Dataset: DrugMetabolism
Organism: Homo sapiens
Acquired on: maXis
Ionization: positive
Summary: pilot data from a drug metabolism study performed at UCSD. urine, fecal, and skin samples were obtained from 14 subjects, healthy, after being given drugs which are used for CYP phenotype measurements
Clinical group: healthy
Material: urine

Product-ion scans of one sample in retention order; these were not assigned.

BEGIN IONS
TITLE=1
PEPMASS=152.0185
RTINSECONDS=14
76.0689 100
77.0728 6
82.9355 3
110.0096 4
110.9968 3
128.0158 6
129.0122 4
135.0653 2
138.0351 3
143.0510 6
146.0281 5
152.0182 16
END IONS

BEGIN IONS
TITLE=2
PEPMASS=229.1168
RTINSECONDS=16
85.0242 1
114.0611 19
115.0628 10
126.0513 2
130.0663 3
132.0621 14
133.0648 3
143.0478 3
167.0851 3
180.8914 2
182.0827 2
182.9960 2
187.1091 2
204.9588 2
209.0124 2
211.9249 2
223.8911 2
229.1153 100
END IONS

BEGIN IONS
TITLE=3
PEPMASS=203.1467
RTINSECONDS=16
85.0225 28
90.0452 34
100.0735 100
125.1030 21
126.0884 42
127.0455 27
130.0542 26
130.9509 33
133.0973 48
142.9436 22
158.1056 46
158.1249 58
159.0766 23
161.1291 35
163.1233 26
172.1060 91
174.1262 34
177.0003 21
178.9720 30
181.9678 33
186.1097 29
187.0694 21
END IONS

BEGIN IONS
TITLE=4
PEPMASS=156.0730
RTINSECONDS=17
83.0544 2
84.0353 1
88.0320 14
88.0671 2
95.0595 2
110.0666 23
111.0499 2
128.9904 1
130.0163 2
137.9223 1
138.0684 2
138.0878 2
138.9953 1
140.9929 2
156.0731 100
END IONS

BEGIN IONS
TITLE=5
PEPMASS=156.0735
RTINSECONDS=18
83.0377 1
85.0222 1
88.0343 22
95.0557 1
102.0632 1
110.0657 25
111.0491 1
111.0683 1
112.0687 2
126.9511 1
136.9252 1
137.0717 1
138.9899 1
148.9516 1
156.0738 100
END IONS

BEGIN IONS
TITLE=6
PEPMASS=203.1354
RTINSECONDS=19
85.0216 17
89.0733 2
100.0697 33
114.0896 2
126.0856 6
143.1119 4
144.0600 2
145.0455 11
146.0783 2
152.0542 2
158.1247 3
169.0223 2
174.1198 2
175.1258 2
182.9902 2
184.1081 6
184.1363 3
186.1041 2
187.0543 1
187.1024 2
203.1374 100
END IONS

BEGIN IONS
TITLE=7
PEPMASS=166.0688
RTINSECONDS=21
78.9617 2
95.0115 2
112.9956 3
149.0434 16
150.0097 3
150.9846 2
152.0137 3
154.0122 4
166.0696 100
END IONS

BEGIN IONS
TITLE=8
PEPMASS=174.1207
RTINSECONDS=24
128.0528 7
129.0115 13
132.0620 12
133.0172 8
136.9402 6
137.0317 7
138.9940 5
146.0337 11
147.0226 5
149.9893 7
151.0227 10
157.0070 9
160.0259 7
163.0613 6
172.0699 8
174.1205 100
END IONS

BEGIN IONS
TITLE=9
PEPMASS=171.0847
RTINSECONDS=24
84.9540 6
86.0840 6
100.0721 6
112.9451 5
124.0602 4
124.0767 12
126.0975 6
130.9515 5
132.0018 8
142.0875 8
146.9573 6
149.0746 5
152.0789 5
152.9475 5
156.0570 12
156.0885 5
171.0858 100
END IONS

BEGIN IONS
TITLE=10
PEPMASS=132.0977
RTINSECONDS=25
86.0538 3
86.0899 79
122.0133 5
132.0969 100
END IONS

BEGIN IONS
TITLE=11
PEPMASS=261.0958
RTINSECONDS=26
87.0360 7
114.0614 100
157.0449 6
164.0269 6
181.1085 8
195.9515 8
211.9712 7
216.0333 15
216.9830 5
237.8718 6
238.9667 8
243.0816 6
259.1165 8
END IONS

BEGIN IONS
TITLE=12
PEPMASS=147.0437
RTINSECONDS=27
86.0322 3
86.0533 100
87.0375 5
87.0541 4
111.0053 3
119.0122 10
128.0638 8
128.9456 3
129.0568 3
130.1072 2
137.0179 2
147.0430 10
END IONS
